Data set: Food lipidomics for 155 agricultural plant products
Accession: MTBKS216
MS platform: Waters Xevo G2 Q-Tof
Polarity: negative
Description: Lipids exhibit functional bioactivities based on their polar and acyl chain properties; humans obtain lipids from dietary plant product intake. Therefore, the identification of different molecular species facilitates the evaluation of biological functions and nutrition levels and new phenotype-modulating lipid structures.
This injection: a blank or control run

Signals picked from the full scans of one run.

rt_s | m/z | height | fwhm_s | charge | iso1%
493 | 130.038 | 2.3e2 | 2 | - | -
493 | 158.977 | 2.0e2 | 3 | - | -
493 | 322.710 | 5.5e2 | 3 | - | -
493 | 148.049 | 3.7e2 | 2 | - | -
493 | 189.860 | 2.1e2 | 2 | - | -
493 | 121.033 | 1.4e2 | 3 | - | -
493 | 257.816 | 3.3e2 | 2 | - | -
493 | 123.058 | 2.2e2 | 3 | - | -
493 | 157.053 | 1.4e2 | 2 | - | -
494 | 299.204 | 4.8e2 | 4 | - | -
494 | 106.040 | 3.3e2 | 2 | - | -
494 | 286.755 | 1.6e2 | 3 | - | -
494 | 322.716 | 5.1e2 | 5 | - | -
494 | 255.825 | 3.7e2 | 3 | - | -
494 | 671.459 | 3.1e2 | 2 | - | -
494 | 324.712 | 3.0e2 | 2 | - | -
495 | 221.839 | 2.4e2 | 3 | - | -
495 | 121.029 | 4.8e2 | 2 | - | -
495 | 221.844 | 4.7e2 | 2 | - | -
495 | 144.880 | 4.6e2 | 3 | - | -
495 | 148.055 | 2.4e2 | 2 | - | -
495 | 428.626 | 1.4e2 | 2 | - | -
496 | 106.035 | 3.8e2 | 2 | - | -
496 | 158.977 | 4.8e2 | 1 | - | -
496 | 119.027 | 3.0e2 | 2 | - | -
496 | 107.028 | 2.5e2 | 2 | - | -
496 | 257.815 | 1.9e2 | 2 | - | -
496 | 134.032 | 1.6e2 | 2 | - | -
497 | 191.856 | 2.0e2 | 2 | - | -
497 | 125.036 | 1.7e2 | 1 | - | -
497 | 182.838 | 1.8e2 | 2 | - | -
497 | 138.021 | 1.9e2 | 1 | - | -
498 | 324.717 | 2.7e2 | 3 | - | -
498 | 180.861 | 2.8e2 | 2 | - | -
498 | 199.810 | 2.5e2 | 2 | - | -
498 | 148.052 | 1.2e2 | 2 | - | -
498 | 130.038 | 1.6e2 | 2 | - | -
499 | 158.974 | 3.1e2 | 3 | - | -
499 | 669.460 | 1.5e2 | 3 | - | -
499 | 100.931 | 4.9e2 | 1 | - | -
500 | 121.042 | 2.1e2 | 2 | - | -
500 | 181.935 | 2.1e2 | 3 | - | -
500 | 222.791 | 2.5e2 | 2 | - | -
500 | 164.838 | 2.2e2 | 2 | - | -
500 | 162.841 | 3.7e2 | 2 | - | -
500 | 123.056 | 2.6e2 | 5 | - | -
501 | 162.898 | 2.0e2 | 1 | - | -
501 | 177.861 | 1.3e2 | 3 | - | -
501 | 106.040 | 5.4e2 | 1 | - | -
501 | 199.805 | 3.4e2 | 3 | - | -
501 | 182.858 | 1.5e2 | 3 | - | -
501 | 119.947 | 2.7e2 | 2 | - | -
501 | 100.938 | 1.7e2 | 3 | - | -
501 | 318.715 | 1.6e2 | 3 | - | -
501 | 221.844 | 3.3e2 | 2 | - | -
501 | 135.048 | 2.6e2 | 2 | - | -
502 | 146.880 | 2.0e2 | 1 | - | -
502 | 146.971 | 4.5e2 | 2 | - | -
502 | 189.859 | 1.9e2 | 5 | - | -
502 | 120.056 | 2.9e2 | 1 | - | -
502 | 430.631 | 1.7e2 | 7 | - | -
503 | 100.932 | 5.2e2 | 1 | - | -
503 | 139.012 | 4.5e2 | 1 | - | -
503 | 107.023 | 2.3e2 | 2 | - | -
503 | 121.028 | 2.2e2 | 2 | - | -
503 | 485.292 | 1.4e2 | 2 | - | -
504 | 299.198 | 5.4e2 | 7 | - | -
504 | 318.724 | 3.0e2 | 2 | - | -
504 | 201.956 | 3.6e2 | 1 | - | -
504 | 324.713 | 3.2e2 | 3 | - | -
504 | 182.834 | 2.5e2 | 3 | - | -
504 | 255.824 | 2.3e2 | 3 | - | -
504 | 344.189 | 2.2e2 | 1 | - | -
505 | 160.843 | 1.8e2 | 1 | - | -
505 | 119.946 | 1.7e2 | 2 | - | -
505 | 216.876 | 3.4e2 | 2 | - | -
505 | 100.928 | 2.3e2 | 2 | - | -
505 | 122.036 | 1.7e2 | 2 | - | -
505 | 257.826 | 1.6e2 | 2 | - | -
506 | 160.052 | 1.5e2 | 2 | - | -
506 | 144.881 | 4.5e2 | 3 | - | -
506 | 181.936 | 1.8e2 | 3 | - | -
506 | 428.625 | 1.2e2 | 2 | - | -
507 | 187.940 | 3.6e2 | 1 | - | -
507 | 136.050 | 2.7e2 | 2 | - | -
507 | 255.824 | 2.5e2 | 2 | - | -
507 | 119.948 | 2.2e2 | 3 | - | -
507 | 199.805 | 3.9e2 | 3 | - | -
507 | 121.042 | 2.9e2 | 2 | - | -
507 | 119.023 | 2.0e2 | 3 | - | -
507 | 137.035 | 1.9e2 | 3 | - | -
507 | 156.891 | 1.6e2 | 3 | - | -
507 | 430.636 | 1.3e2 | 2 | - | -
508 | 158.974 | 3.1e2 | 3 | - | -
508 | 125.034 | 1.7e2 | 2 | - | -
508 | 146.883 | 1.2e2 | 3 | - | -
508 | 261.893 | 2.1e2 | 3 | - | -
508 | 318.721 | 2.0e2 | 4 | - | -
509 | 100.932 | 3.1e2 | 3 | - | -
509 | 134.036 | 4.1e2 | 2 | - | -
